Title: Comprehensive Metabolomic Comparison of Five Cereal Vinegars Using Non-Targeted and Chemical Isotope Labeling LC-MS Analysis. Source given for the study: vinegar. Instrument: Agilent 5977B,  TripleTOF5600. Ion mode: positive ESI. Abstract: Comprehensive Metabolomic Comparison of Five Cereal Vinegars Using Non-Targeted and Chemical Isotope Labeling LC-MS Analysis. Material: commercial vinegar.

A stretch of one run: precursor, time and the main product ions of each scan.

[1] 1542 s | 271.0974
# High [20-100%]
188.916	112.077	97.968	95.093	57.072	57.068	57.037
# Mid [5-20%]
67.054

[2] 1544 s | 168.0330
# High [20-100%]
127.006	84.959	71.957
# Mid [5-20%]
110.979	94.068	93.072

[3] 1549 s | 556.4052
# High [20-100%]
556.407	157.123
# Mid [5-20%]
539.409	325.214	273.216	267.182	215.172	115.076	99.080	57.037
# Low [0-5%]
216.119	151.093	101.100

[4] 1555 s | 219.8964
# High [20-100%]
205.160	203.143	202.129	202.087	177.125	163.071	133.063	132.907	127.907	127.884	120.088	117.067	116.919	84.965	77.042	72.937	56.945	55.936
# Mid [5-20%]
205.149	202.100	201.124	161.136	158.067	145.101	144.957	135.077	130.067	129.072	116.977	105.068	100.935	91.057	88.960	74.956	71.954	56.970

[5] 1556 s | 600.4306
# High [20-100%]
583.416	369.229	273.203	215.176	215.166	195.120	157.127	99.079	57.035

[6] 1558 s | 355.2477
# High [20-100%]
295.832	266.994	250.974	168.868	165.063	152.063	73.047
# Mid [5-20%]
295.230	277.210	267.032	259.198	165.073	81.068
# Low [0-5%]
91.055

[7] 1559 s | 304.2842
# High [20-100%]
172.862	143.863
# Mid [5-20%]
286.270	174.869	144.866	144.856	128.869	113.062	111.118	105.034	72.940	55.937
# Low [0-5%]
84.958	74.066

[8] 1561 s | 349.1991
# High [20-100%]
349.198	91.055
# Mid [5-20%]
266.835	220.884	204.890	149.018
# Low [0-5%]
307.997	289.111	261.802	237.883	230.978	204.840	204.829	169.973	156.895	140.984	138.930	127.010	110.969	107.083	98.985	83.049	65.040	56.966

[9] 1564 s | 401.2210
# High [20-100%]
355.213	337.200	319.192
# Mid [5-20%]
237.115	225.079
# Low [0-5%]
373.242	237.103

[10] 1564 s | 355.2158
# High [20-100%]
319.188	267.009	266.994	250.961
# Mid [5-20%]
272.876	254.868	242.115	240.957	165.071	145.101	73.047

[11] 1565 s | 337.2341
# High [20-100%]
337.231
# Mid [5-20%]
207.136	162.832
# Low [0-5%]
188.919	139.890	72.935	59.062	59.050

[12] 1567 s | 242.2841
# High [20-100%]
242.283
# Mid [5-20%]
213.887	200.865	172.863	141.957	140.960	122.950	97.969	72.939	71.087	57.073	56.944	55.937
# Low [0-5%]
228.857	214.045	200.855	200.078	197.079	190.874	188.860	185.987	182.882	158.967	156.864	155.863	144.961	136.933	130.155	128.946	113.962	101.953	100.931	84.963	71.930	57.936	56.966

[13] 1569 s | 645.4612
# High [20-100%]
645.457
# Mid [5-20%]
628.414	157.122	99.082
# Low [0-5%]
158.125	157.132	57.039

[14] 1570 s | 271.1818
# High [20-100%]
271.180	167.120	167.108	105.068	95.087
# Mid [5-20%]
109.078	57.070
# Low [0-5%]
81.075	69.071

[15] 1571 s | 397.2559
# High [20-100%]
337.237
# Mid [5-20%]
337.217

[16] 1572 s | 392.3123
# High [20-100%]
279.234	150.027	149.023
# Mid [5-20%]
297.242	168.039	71.088
# Low [0-5%]
167.030	81.072	67.057

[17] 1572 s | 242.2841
# High [20-100%]
242.288	172.861	141.954	97.970	55.936
# Mid [5-20%]
200.847	141.961	84.961	72.936	71.051	57.072	56.947

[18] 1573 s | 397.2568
# High [20-100%]
397.253	337.244	337.228

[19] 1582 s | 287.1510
# High [20-100%]
287.151	272.129	184.075
# Mid [5-20%]
259.116	241.130	230.112	228.081	217.880	212.110	209.829	204.891	202.120	201.141	196.853	194.101	189.860	186.091	184.118	184.104	182.096	171.854	170.989	168.074	160.899	158.092	156.083	154.973	154.057	143.069	128.058	115.029	113.061	69.069
# Low [0-5%]
156.095	144.078	143.080

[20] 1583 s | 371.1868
# High [20-100%]
355.071	266.998	250.969	73.048
# Mid [5-20%]
281.050	265.020	248.989	222.937	178.967	129.056
# Low [0-5%]
285.011	268.986	207.031	191.000	147.067	133.014	111.046

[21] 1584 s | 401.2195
# High [20-100%]
355.215	337.201	319.187
# Mid [5-20%]
373.234	319.201	237.108	110.976
# Low [0-5%]
319.218

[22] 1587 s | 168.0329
# High [20-100%]
127.007	110.976	84.962	71.952	67.058
# Mid [5-20%]
140.067	85.965	83.948	80.049	72.938	53.941

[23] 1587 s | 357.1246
# High [20-100%]
273.040	214.026	203.002	198.035	115.038
# Mid [5-20%]
297.831	268.999	252.965	240.080	227.044	210.996	207.829	187.978	172.987	170.988	142.983	140.989	129.000	100.935	87.046	55.935
# Low [0-5%]
251.829	229.058	170.976	160.985	143.983	126.985	73.049	71.088

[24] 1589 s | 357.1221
# High [20-100%]
273.040	214.023	198.034	172.989	115.041
# Mid [5-20%]
316.109	270.107	269.009	203.011	202.996	200.980	170.980	142.981	128.995	100.931	87.044	73.046	70.956	55.938
# Low [0-5%]
126.986	84.968

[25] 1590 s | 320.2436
# High [20-100%]
185.117
# Mid [5-20%]
144.886	95.087	84.960
# Low [0-5%]
237.872	214.825	191.872

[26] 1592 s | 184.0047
# High [20-100%]
142.979	116.057	101.951	98.972	97.969	84.961	77.038	71.953	68.936	56.944	55.937
# Mid [5-20%]
170.973	143.016	142.952	142.892	141.062	141.050	128.062	124.940	124.894	115.052	113.928	105.032	97.932	80.974	78.041	72.940	70.942	70.067	67.939	60.046	57.945	56.966	55.960	54.951	51.944

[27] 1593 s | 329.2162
# High [20-100%]
98.984
# Mid [5-20%]
293.188	176.992	174.992	100.991	80.974
# Low [0-5%]
311.216	311.189	147.115	127.061

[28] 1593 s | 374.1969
# High [20-100%]
374.200	269.997	268.988	268.006	253.961	73.049
# Mid [5-20%]
358.085	358.068	356.069	291.828	274.104	266.991	253.973	252.966	251.970	250.978	241.075	228.110	224.936	210.091	200.107	168.078	167.071	115.039	98.984	75.046	74.048
# Low [0-5%]
342.035	274.120	269.006	249.992	202.117	194.984	182.091	181.089	130.063

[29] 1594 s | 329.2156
# High [20-100%]
98.984
# Mid [5-20%]
293.193	174.996	80.975
# Low [0-5%]
253.005	218.821	176.989	127.061	100.989	91.055	81.069

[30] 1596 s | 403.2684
# High [20-100%]
403.267	385.097	385.081	367.088	295.090	279.233
# Mid [5-20%]
339.242	313.102	139.008	84.962	67.057

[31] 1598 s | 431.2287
# High [20-100%]
431.227	413.210	412.197	395.206	355.061	270.157	270.132	256.168	252.131	238.127	188.107	174.090	144.078
# Mid [5-20%]
401.224	308.116	284.157	270.148	266.989	214.117	200.104	196.109	170.095	143.084	140.918	130.064

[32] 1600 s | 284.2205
# High [20-100%]
266.219	224.913	198.151	178.899	149.058	126.951	83.087	77.042	69.071	55.942
# Mid [5-20%]
266.199	242.872	210.154	210.142	184.888	182.152	152.062	141.002	73.033	72.941

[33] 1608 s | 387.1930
# High [20-100%]
387.192	331.130	175.016
# Mid [5-20%]
275.067	231.080
# Low [0-5%]
227.052	77.042

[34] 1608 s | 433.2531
# High [20-100%]
388.192	332.129	331.129	175.016
# Mid [5-20%]
388.212	387.193	276.072	275.068	231.082	176.019
# Low [0-5%]
415.037	98.986	57.071

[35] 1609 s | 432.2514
# High [20-100%]
387.196	331.132	175.015
# Mid [5-20%]
275.062	231.071

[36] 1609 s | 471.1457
# High [20-100%]
425.139	325.080
# Mid [5-20%]
471.144	325.099	269.031	251.021	194.952

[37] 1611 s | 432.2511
# High [20-100%]
387.196	331.130	175.015
# Mid [5-20%]
275.069	231.076
# Low [0-5%]
71.051

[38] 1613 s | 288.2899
# High [20-100%]
288.293
# Mid [5-20%]
270.278	246.864	140.982	88.077
# Low [0-5%]
202.868	201.073	201.020	173.008	153.125	143.082	102.093	70.068	57.941	55.937

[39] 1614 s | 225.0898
# High [20-100%]
209.031	192.996	105.028
# Mid [5-20%]
211.011	209.018	207.030	197.091	192.001	191.016	177.981	177.971	166.981	166.083	164.965	153.050	120.995	101.947	77.037	73.049
# Low [0-5%]
208.025	195.080	190.994	147.038	95.083	84.956	70.958

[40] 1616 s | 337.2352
# High [20-100%]
337.236	244.962	156.984	149.029
# Mid [5-20%]
84.961
